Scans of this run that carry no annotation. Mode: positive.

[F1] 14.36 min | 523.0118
Mz: [255.076, 256.240, 268.214, 270.306, 283.093, 297.251, 298.301, 299.278, 360.303, 365.085, 386.086, 391.459, 395.224, 460.276, 463.241, 480.365, 503.265, 506.199]
I: [6, 2, 2, 79, 2, 2, 100, 17, 2, 3, 3, 2, 3, 2, 2, 2, 2, 5]

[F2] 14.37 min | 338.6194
Mz: [111.136, 125.122, 135.138, 149.184, 163.160, 177.150, 191.151, 198.114, 205.229, 219.159, 226.171, 240.180, 247.172, 254.220, 303.293, 304.301, 321.285, 322.295]
I: [5, 5, 13, 11, 7, 7, 5, 5, 5, 7, 4, 6, 5, 4, 95, 19, 100, 24]

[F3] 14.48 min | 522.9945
Mz: [255.127, 268.296, 270.340, 271.311, 296.344, 297.178, 298.336, 299.368, 378.142, 393.326, 411.152, 463.283, 465.380, 478.388, 479.303, 503.245, 504.312, 505.289]
I: [13, 5, 73, 11, 8, 8, 100, 11, 5, 8, 9, 8, 34, 6, 6, 6, 10, 5]

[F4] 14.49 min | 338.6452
Mz: [111.144, 114.144, 121.097, 135.116, 149.104, 153.147, 163.126, 177.166, 184.209, 191.170, 205.231, 239.162, 240.211, 247.167, 303.279, 304.214, 321.311, 322.278]
I: [6, 4, 4, 9, 12, 4, 10, 7, 8, 8, 6, 5, 5, 6, 100, 11, 86, 7]

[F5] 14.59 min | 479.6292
Mz: [179.210, 197.057, 197.952, 198.104, 265.023, 267.241, 298.076, 340.252, 353.153, 354.211, 401.678, 419.152, 433.418, 443.266, 449.116, 451.309, 460.364, 462.272]
I: [6, 100, 8, 8, 5, 6, 4, 4, 8, 14, 5, 5, 15, 5, 6, 4, 10, 4]

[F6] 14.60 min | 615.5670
Mz: [195.057, 305.074, 323.272, 333.065, 335.172, 336.171, 345.275, 415.296, 462.553, 484.341, 501.336, 505.272, 557.396, 558.486, 579.357, 581.386, 596.488, 597.419]
I: [15, 5, 6, 5, 55, 12, 4, 6, 6, 9, 7, 5, 100, 22, 8, 5, 22, 17]

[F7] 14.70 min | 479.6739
Mz: [185.194, 191.170, 197.072, 198.075, 239.100, 270.116, 271.168, 278.121, 335.092, 410.297, 415.965, 420.192, 423.353, 459.185, 459.842, 460.312, 461.305, 462.272]
I: [17, 10, 100, 19, 13, 11, 12, 11, 11, 11, 11, 9, 15, 14, 10, 30, 32, 12]

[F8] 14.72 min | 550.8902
Mz: [296.302, 297.211, 298.338, 299.352, 300.267, 341.182, 393.159, 439.355, 440.324, 463.211, 489.359, 490.380, 491.287, 505.275, 506.359, 531.253, 533.367, 535.391]
I: [4, 3, 100, 17, 3, 2, 3, 3, 2, 2, 23, 2, 6, 2, 2, 2, 5, 15]

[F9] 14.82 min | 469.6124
Mz: [145.147, 177.040, 231.114, 240.209, 270.147, 283.260, 302.929, 319.210, 327.209, 327.402, 341.209, 344.085, 361.213, 409.180, 409.425, 429.241, 432.211, 442.303]
I: [22, 24, 9, 11, 19, 46, 15, 29, 46, 19, 63, 27, 69, 14, 24, 34, 31, 100]

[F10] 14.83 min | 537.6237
Mz: [197.086, 198.169, 213.103, 214.270, 255.164, 256.107, 477.108, 481.360, 491.006, 491.378, 492.279, 521.390, 527.117]
I: [11, 2, 7, 1, 100, 10, 1, 1, 3, 10, 2, 2, 1]

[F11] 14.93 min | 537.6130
Mz: [197.076, 198.091, 213.071, 215.153, 253.139, 255.131, 256.092, 331.164, 343.223, 477.355, 491.306, 492.392, 497.238, 521.419]
I: [14, 2, 8, 1, 1, 100, 11, 1, 1, 2, 2, 1, 4, 1]

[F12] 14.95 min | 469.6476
Mz: [230.271, 283.038, 299.212, 327.116, 337.103, 355.155, 391.241, 392.339, 398.230, 399.272, 413.207, 426.376, 427.251, 442.318, 450.475, 451.057, 451.313, 452.366]
I: [68, 68, 67, 49, 56, 49, 70, 52, 74, 55, 49, 66, 57, 49, 74, 62, 100, 56]

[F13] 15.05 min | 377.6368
Mz: [129.116, 141.007, 142.057, 157.101, 159.088, 160.061, 171.092, 172.068, 185.151, 197.128, 199.095, 211.134, 223.096, 225.127, 237.160, 251.129, 253.124, 293.168]
I: [11, 8, 12, 48, 72, 14, 100, 6, 18, 34, 13, 7, 7, 10, 8, 23, 27, 12]

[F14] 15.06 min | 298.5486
Mz: [111.053, 171.022, 177.173, 185.959, 190.115, 208.959, 221.210, 226.178, 237.053, 245.067, 247.084, 257.209, 265.054, 270.208, 278.991, 279.197, 280.028, 280.283]
I: [31, 62, 53, 34, 42, 65, 73, 34, 68, 42, 31, 100, 56, 40, 29, 30, 57, 51]

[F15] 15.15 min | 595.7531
Mz: [212.998, 254.272, 255.100, 256.073, 271.156, 272.220, 313.163, 314.165, 315.152, 385.059]
I: [2, 2, 25, 3, 19, 3, 100, 11, 2, 1]

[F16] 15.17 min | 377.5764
Mz: [110.112, 157.101, 159.125, 171.161, 183.119, 195.128, 197.105, 209.119, 223.129, 249.177, 251.154, 252.180, 253.123, 265.182, 283.215, 293.173, 294.164, 307.230]
I: [21, 26, 23, 20, 19, 13, 17, 12, 11, 18, 73, 16, 23, 12, 15, 100, 19, 30]

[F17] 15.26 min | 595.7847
Mz: [212.925, 255.135, 256.151, 257.167, 271.115, 273.183, 283.216, 313.160, 314.144, 390.333, 406.272, 420.294, 466.148, 473.209, 561.238, 576.423, 577.409, 577.800]
I: [2, 31, 4, 1, 20, 1, 2, 100, 14, 1, 1, 2, 1, 1, 1, 7, 1, 2]

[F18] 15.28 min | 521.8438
Mz: [151.042, 182.009, 223.115, 239.117, 241.084, 270.321, 278.929, 334.221, 339.210, 405.398, 409.355, 443.360, 461.365, 462.430, 463.322, 504.307, 505.392, 512.204]
I: [4, 4, 5, 54, 5, 9, 4, 4, 4, 4, 4, 4, 100, 38, 8, 8, 4, 5]

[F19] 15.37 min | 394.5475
Mz: [134.119, 135.069, 170.010, 199.166, 213.178, 251.161, 252.230, 267.125, 268.137, 269.124, 281.087, 309.298, 322.220, 323.235, 324.306, 375.227, 376.147, 377.351]
I: [100, 17, 4, 3, 2, 3, 6, 3, 9, 3, 3, 2, 32, 36, 4, 2, 2, 2]

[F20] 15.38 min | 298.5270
Mz: [149.052, 159.177, 180.074, 183.110, 191.033, 211.146, 213.053, 214.082, 219.109, 222.962, 225.989, 242.272, 261.147, 263.240, 265.116, 270.209, 279.121, 281.044]
I: [10, 11, 61, 11, 100, 28, 28, 9, 57, 18, 8, 52, 49, 51, 25, 63, 84, 54]

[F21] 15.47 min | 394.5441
Mz: [134.126, 199.069, 211.110, 249.177, 251.178, 265.190, 267.158, 268.159, 269.146, 270.163, 283.206, 309.144, 311.176, 322.299, 323.269, 335.273, 375.276, 377.289]
I: [51, 10, 10, 6, 8, 7, 28, 100, 46, 8, 8, 9, 9, 16, 27, 19, 9, 10]

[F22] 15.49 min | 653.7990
Mz: [271.094, 313.181, 314.156, 329.179, 330.168, 331.258, 343.334, 371.227, 372.242, 373.184, 595.425, 607.270]
I: [7, 29, 3, 23, 3, 2, 2, 100, 14, 2, 1, 2]

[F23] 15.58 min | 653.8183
Mz: [255.163, 271.134, 313.177, 314.223, 317.248, 319.171, 329.192, 330.259, 331.264, 369.178, 371.211, 372.217, 373.214, 431.241, 512.172, 595.361]
I: [1, 9, 35, 5, 2, 3, 24, 2, 3, 1, 100, 14, 5, 1, 1, 2]

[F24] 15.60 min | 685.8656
Mz: [371.272, 372.236, 387.210, 429.235, 430.200, 583.327, 611.342, 612.325, 613.390, 615.295, 623.542, 625.550, 627.333, 640.296, 647.419, 651.418, 655.401, 683.363]
I: [59, 28, 24, 100, 24, 34, 59, 61, 63, 22, 36, 32, 28, 24, 22, 26, 26, 38]

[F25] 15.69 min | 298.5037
Mz: [130.869, 135.146, 180.085, 181.028, 190.961, 198.804, 201.155, 203.115, 250.945, 251.155, 254.218, 263.116, 265.166, 271.021, 278.178, 279.209, 280.209, 281.078]
I: [41, 43, 31, 51, 45, 27, 51, 35, 65, 28, 33, 33, 79, 35, 100, 32, 35, 89]

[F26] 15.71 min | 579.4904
Mz: [237.138, 239.119, 297.101, 461.349, 462.373, 467.369, 477.267, 519.394, 520.402, 521.343, 533.319, 534.268, 547.351, 549.330, 560.363, 561.452, 562.325, 577.406]
I: [3, 5, 50, 4, 7, 12, 7, 100, 31, 6, 7, 4, 4, 4, 6, 4, 7, 5]

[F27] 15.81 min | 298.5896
Mz: [102.114, 158.115, 163.178, 180.989, 183.022, 185.075, 189.147, 199.053, 237.137, 241.050, 250.959, 266.209, 268.283, 269.209, 279.098, 280.084, 282.178, 293.333]
I: [22, 46, 50, 11, 29, 20, 58, 30, 30, 56, 43, 10, 100, 13, 25, 14, 36, 14]

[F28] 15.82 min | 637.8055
Mz: [237.079, 253.068, 295.193, 296.195, 297.168, 313.160, 355.208, 356.211, 519.402, 520.372, 535.330, 536.378, 537.393, 577.428, 578.394, 579.391, 599.565, 600.323]
I: [3, 2, 7, 2, 11, 6, 43, 7, 19, 10, 5, 1, 2, 100, 23, 10, 2, 2]

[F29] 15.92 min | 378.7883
Mz: [145.092, 157.154, 159.144, 171.127, 183.109, 213.145, 239.195, 251.192, 253.176, 254.178, 269.218, 283.231, 293.166, 294.205, 295.203, 297.232, 307.250, 309.208]
I: [25, 22, 26, 31, 18, 19, 17, 34, 91, 19, 22, 26, 100, 20, 56, 22, 37, 56]

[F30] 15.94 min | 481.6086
Mz: [325.186, 326.171, 341.210, 355.185, 356.194, 357.152, 409.720, 453.244, 454.205, 463.186]
I: [19, 4, 2, 100, 20, 3, 1, 4, 3, 1]

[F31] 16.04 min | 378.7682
Mz: [157.097, 159.147, 171.090, 195.080, 197.115, 199.129, 213.149, 227.163, 239.168, 251.105, 252.067, 253.181, 269.167, 283.203, 293.137, 294.190, 295.210, 309.246]
I: [75, 85, 100, 26, 56, 32, 26, 28, 32, 35, 24, 97, 33, 32, 71, 28, 68, 57]

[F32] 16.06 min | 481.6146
Mz: [210.042, 283.127, 325.184, 326.167, 341.158, 355.193, 356.183, 357.246, 368.246, 371.200, 408.241, 435.199, 436.318, 453.240, 454.327, 463.309, 464.275, 465.374]
I: [1, 5, 11, 4, 2, 100, 17, 3, 1, 1, 1, 1, 2, 6, 2, 4, 3, 8]

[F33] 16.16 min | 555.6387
Mz: [237.136, 273.136, 327.116, 371.253, 461.378, 462.377, 519.411, 520.387, 521.388]
I: [2, 5, 1, 2, 16, 5, 100, 31, 5]

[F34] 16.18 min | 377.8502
Mz: [157.119, 159.120, 171.076, 183.157, 185.175, 195.103, 197.059, 210.043, 213.094, 237.114, 251.117, 252.171, 253.193, 293.168, 294.169, 295.222, 297.200, 317.188]
I: [25, 36, 34, 17, 15, 15, 17, 8, 9, 10, 39, 13, 23, 100, 11, 10, 18, 13]

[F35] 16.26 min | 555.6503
Mz: [237.075, 273.091, 311.344, 323.356, 324.319, 327.196, 371.265, 461.374, 462.378, 463.444, 509.295, 511.372, 519.375, 520.381, 521.420, 537.343, 538.284, 539.358]
I: [4, 2, 1, 6, 2, 2, 4, 20, 5, 2, 1, 1, 100, 23, 6, 2, 1, 2]

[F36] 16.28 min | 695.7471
Mz: [253.116, 295.202, 311.127, 313.171, 353.205, 355.241, 356.212, 371.147, 413.238, 414.225, 577.479, 578.425, 579.433, 593.471, 635.469, 636.464, 637.459, 693.424]
I: [2, 8, 3, 3, 21, 16, 3, 6, 52, 12, 21, 11, 4, 4, 100, 41, 14, 14]

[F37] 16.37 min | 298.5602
Mz: [155.038, 179.989, 185.053, 191.116, 196.085, 209.143, 209.959, 212.991, 214.959, 215.152, 225.239, 252.147, 253.188, 254.241, 264.116, 265.210, 274.960, 279.303]
I: [58, 16, 19, 18, 24, 8, 27, 33, 29, 21, 15, 21, 83, 41, 28, 100, 25, 39]

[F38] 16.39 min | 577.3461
Mz: [237.123, 253.103, 295.157, 296.143, 389.274, 393.190, 405.164, 455.347, 461.481, 529.335, 531.313, 535.379, 536.357, 537.382, 547.374, 559.355, 560.331, 575.353]
I: [7, 24, 65, 9, 3, 6, 7, 4, 3, 3, 4, 100, 38, 9, 3, 7, 4, 78]

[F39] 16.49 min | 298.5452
Mz: [116.084, 135.021, 154.904, 155.054, 193.178, 201.021, 212.115, 219.022, 244.116, 257.115, 261.147, 262.209, 263.113, 270.334, 278.053, 279.140, 279.787, 280.213]
I: [50, 24, 23, 20, 17, 12, 30, 38, 73, 16, 100, 59, 15, 42, 27, 66, 62, 36]

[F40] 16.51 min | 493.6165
Mz: [239.165, 261.063, 265.262, 269.117, 270.240, 373.204, 379.274, 381.253, 382.288, 383.162, 447.358, 448.354, 449.384, 472.295, 474.449, 476.187, 476.374, 477.329]
I: [8, 3, 3, 14, 5, 4, 4, 100, 20, 5, 9, 3, 4, 3, 3, 4, 6, 3]

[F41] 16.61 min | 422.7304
Mz: [120.065, 134.129, 135.117, 148.104, 170.135, 190.152, 195.083, 296.237, 297.261, 321.182, 322.211, 323.331, 336.254, 337.270, 338.242, 350.257, 351.233, 377.248]
I: [2, 45, 4, 11, 2, 2, 4, 11, 3, 2, 10, 4, 100, 39, 7, 8, 5, 2]

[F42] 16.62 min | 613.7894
Mz: [237.173, 253.166, 275.153, 295.177, 331.123, 333.196, 357.140, 415.267, 519.372, 520.425, 521.499, 553.363, 577.411, 578.383, 579.414, 594.461]
I: [1, 1, 1, 6, 3, 1, 1, 3, 23, 8, 1, 1, 100, 28, 6, 2]

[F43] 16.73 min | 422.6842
Mz: [120.082, 133.098, 134.115, 135.092, 148.110, 162.086, 195.180, 296.211, 297.145, 322.255, 323.290, 336.267, 337.241, 338.350, 350.282, 351.232, 364.277, 377.262]
I: [2, 1, 22, 4, 15, 2, 3, 5, 2, 9, 2, 100, 33, 7, 14, 6, 2, 3]

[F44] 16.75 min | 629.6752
Mz: [303.226, 313.168, 317.200, 318.149, 323.278, 372.181, 373.108, 415.206, 416.135, 456.379, 487.358, 569.409, 571.296, 586.432, 610.412, 611.318, 612.479, 613.385]
I: [12, 13, 100, 22, 70, 17, 36, 57, 20, 13, 12, 22, 20, 17, 20, 37, 19, 23]

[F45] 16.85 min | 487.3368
Mz: [305.113, 359.083, 375.397, 422.332, 427.233, 429.264, 434.147, 439.346, 441.096, 441.281, 442.407, 443.233, 445.225, 447.193, 469.330, 470.331, 471.210, 485.313]
I: [100, 15, 18, 14, 19, 41, 19, 14, 42, 15, 17, 23, 89, 25, 21, 18, 29, 38]

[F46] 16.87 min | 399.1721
Mz: [159.137, 199.019, 211.050, 253.133, 271.131, 283.069, 299.177, 311.313, 318.241, 327.229, 339.122, 339.362, 342.313, 358.147, 379.207, 380.174, 382.392, 383.276]
I: [28, 100, 68, 72, 39, 26, 80, 59, 23, 40, 25, 41, 24, 20, 49, 32, 23, 52]

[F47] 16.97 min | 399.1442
Mz: [157.100, 197.054, 199.046, 217.019, 227.128, 241.262, 253.223, 256.189, 296.340, 299.169, 311.320, 327.191, 341.177, 356.288, 368.151, 381.270, 382.296, 383.274]
I: [45, 33, 48, 48, 31, 38, 27, 31, 40, 100, 61, 73, 48, 37, 28, 61, 29, 28]

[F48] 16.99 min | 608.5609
Mz: [268.825, 285.072, 297.172, 354.429, 355.015, 450.197, 461.289, 463.377, 492.276, 519.434, 529.313, 547.391, 551.240, 561.365, 564.399, 589.416, 592.402, 606.374]
I: [28, 30, 22, 34, 84, 32, 24, 30, 28, 46, 33, 33, 63, 28, 22, 50, 23, 100]

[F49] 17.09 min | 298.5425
Mz: [135.114, 147.959, 153.084, 155.109, 183.053, 186.053, 209.209, 213.178, 240.178, 245.210, 251.070, 253.135, 254.209, 270.083, 278.053, 279.249, 280.960, 281.337]
I: [15, 21, 40, 15, 25, 23, 42, 48, 39, 44, 82, 100, 75, 13, 23, 64, 13, 25]

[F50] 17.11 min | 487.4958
Mz: [244.068, 264.155, 267.136, 305.108, 315.203, 344.262, 399.154, 429.259, 441.288, 442.328, 445.250, 446.285, 447.277, 468.394, 469.476, 470.353, 471.319, 485.379]
I: [11, 21, 11, 51, 17, 11, 14, 40, 48, 16, 100, 33, 14, 17, 23, 16, 25, 24]

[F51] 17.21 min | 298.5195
Mz: [152.992, 167.147, 175.177, 187.053, 195.178, 197.111, 212.148, 219.271, 224.053, 224.960, 235.051, 238.085, 250.834, 253.029, 256.084, 268.241, 268.743, 279.147]
I: [44, 35, 13, 11, 10, 26, 35, 15, 100, 49, 10, 34, 36, 23, 14, 46, 24, 35]

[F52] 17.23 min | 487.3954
Mz: [305.137, 315.094, 379.338, 409.385, 416.741, 426.431, 427.314, 428.273, 429.253, 441.268, 443.219, 445.255, 446.278, 469.020, 469.306, 470.172, 471.219, 485.287]
I: [67, 38, 12, 13, 12, 23, 13, 12, 25, 49, 23, 100, 33, 14, 27, 15, 28, 42]

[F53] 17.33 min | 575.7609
Mz: [249.272, 255.126, 283.274, 304.936, 393.145, 405.284, 434.343, 455.299, 513.116, 517.315, 518.391, 529.307, 532.409, 556.000, 556.413, 557.354, 558.358, 559.294]
I: [31, 49, 34, 35, 100, 94, 40, 39, 43, 82, 37, 30, 63, 37, 54, 61, 48, 100]

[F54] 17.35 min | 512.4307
Mz: [177.090, 256.256, 283.244, 284.267, 327.208, 328.232, 343.201, 371.199, 465.315, 465.883, 466.241, 467.334, 493.238, 493.417, 494.464, 495.510, 496.336, 510.459]
I: [3, 6, 18, 6, 15, 3, 3, 4, 9, 3, 3, 4, 6, 2, 100, 42, 7, 3]

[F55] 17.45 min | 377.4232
Mz: [183.111, 185.139, 195.134, 209.085, 213.134, 223.128, 227.170, 237.178, 251.149, 253.198, 265.194, 269.264, 279.163, 283.229, 293.176, 294.140, 297.169, 307.200]
I: [12, 11, 8, 7, 7, 7, 8, 8, 43, 21, 9, 9, 8, 23, 100, 16, 14, 20]

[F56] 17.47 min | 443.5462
Mz: [158.949, 230.200, 242.983, 261.071, 262.150, 271.056, 311.267, 315.191, 331.123, 382.394, 385.275, 397.151, 399.164, 423.501, 424.437, 425.219, 425.422, 426.367]
I: [18, 22, 28, 100, 24, 30, 37, 44, 19, 23, 63, 37, 48, 26, 40, 36, 37, 49]

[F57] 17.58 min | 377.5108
Mz: [159.120, 169.112, 171.152, 183.135, 185.211, 197.189, 211.139, 251.161, 255.213, 265.231, 271.189, 279.190, 283.166, 293.200, 297.226, 307.302, 317.237, 321.296]
I: [10, 10, 13, 10, 10, 16, 14, 42, 10, 12, 9, 10, 9, 100, 16, 12, 11, 9]

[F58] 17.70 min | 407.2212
Mz: [127.018, 145.023, 212.045, 215.990, 238.851, 293.070, 297.252, 298.041, 323.147, 358.771, 362.389, 363.304, 384.244, 385.398, 385.668, 389.115, 399.847, 401.038]
I: [38, 100, 41, 25, 26, 24, 28, 24, 25, 29, 32, 25, 28, 55, 25, 28, 46, 30]

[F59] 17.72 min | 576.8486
Mz: [259.273, 265.183, 276.140, 300.248, 338.214, 393.117, 405.148, 477.443, 531.081, 531.316, 532.237, 556.595, 558.385, 558.609, 559.180, 559.455, 560.426, 570.766]
I: [51, 29, 28, 31, 37, 25, 37, 25, 33, 64, 25, 31, 100, 24, 31, 64, 45, 25]

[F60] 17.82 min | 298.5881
Mz: [179.947, 186.926, 198.995, 215.991, 216.935, 227.200, 252.218, 268.020, 268.266, 269.075, 280.028, 284.060, 289.741]
I: [49, 76, 39, 60, 66, 84, 100, 87, 48, 40, 69, 95, 53]

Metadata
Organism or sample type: Fungi
Acquired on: amaZon X
Preparation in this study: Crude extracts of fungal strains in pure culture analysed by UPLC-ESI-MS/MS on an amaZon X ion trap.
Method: UPLC-ESI-MS/MS, amaZon X
Setting: root endosphere isolate
Material: crude extract of pure fungal culture
Data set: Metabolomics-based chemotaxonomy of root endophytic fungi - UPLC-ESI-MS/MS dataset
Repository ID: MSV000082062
